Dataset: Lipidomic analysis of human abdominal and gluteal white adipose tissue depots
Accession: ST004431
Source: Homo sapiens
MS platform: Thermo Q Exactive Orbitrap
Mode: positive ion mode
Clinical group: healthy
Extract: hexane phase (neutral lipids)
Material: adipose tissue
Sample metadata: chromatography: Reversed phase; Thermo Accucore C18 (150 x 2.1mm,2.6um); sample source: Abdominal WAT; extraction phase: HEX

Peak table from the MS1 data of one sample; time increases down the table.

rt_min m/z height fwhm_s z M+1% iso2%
15.60 502.4111 7.9e4 24 - - -
15.65 648.6304 9.4e5 13 1 44 -
15.65 622.6145 5.4e5 13 1 44 -
15.65 644.5965 4.2e5 13 - - -
15.65 441.2983 3.6e5 384 - - -
15.65 269.2267 2.4e5 16 - - -
15.65 827.6744 1.1e5 27 - - -
15.65 655.5716 8.6e4 19 - - -
15.69 335.1256 7.5e5 199 - - -
15.69 817.6327 6.0e5 43 1 48 -
15.69 451.2308 3.2e5 209 - - -
15.69 302.1447 1.8e5 199 - - -
15.69 394.3021 1.6e5 150 - - -
15.69 743.5600 1.5e5 24 - - -
15.69 853.7298 1.2e5 69 - - -
15.69 546.8321 1.1e5 161 - - -
15.69 349.0605 1.1e5 99 - - -
15.74 722.6303 1.1e6 32 1 50 -
15.74 727.5860 7.1e5 27 1 48 -
15.74 425.2154 2.2e5 207 - - -
15.74 478.8445 1.2e5 147 - - -
15.74 833.6060 1.2e5 35 - - -
15.74 424.2031 8.7e4 96 - - -
15.78 536.4387 8.0e5 24 1 43 -
15.78 437.8758 2.5e5 571 - - -
15.78 651.8674 1.3e5 311 - - -
15.78 490.8702 1.1e5 311 - - -
15.78 559.5185 8.9e4 35 - - -
15.78 328.3578 7.4e4 13 - - -
15.78 495.8348 7.3e4 16 - - -
15.83 261.1114 9.6e4 311 - - -
15.83 460.3643 8.2e4 27 - - -
15.87 696.6145 1.4e6 45 1 48 -
15.87 701.5701 8.8e5 40 1 48 -
15.87 717.5437 1.7e5 35 - - -
15.87 505.3907 9.6e4 102 - - -
15.87 289.2741 9.4e4 314 - - -
15.91 774.6609 3.1e5 51 - - -
15.91 336.1291 1.7e5 379 - - -
15.91 442.3020 1.0e5 136 - - -
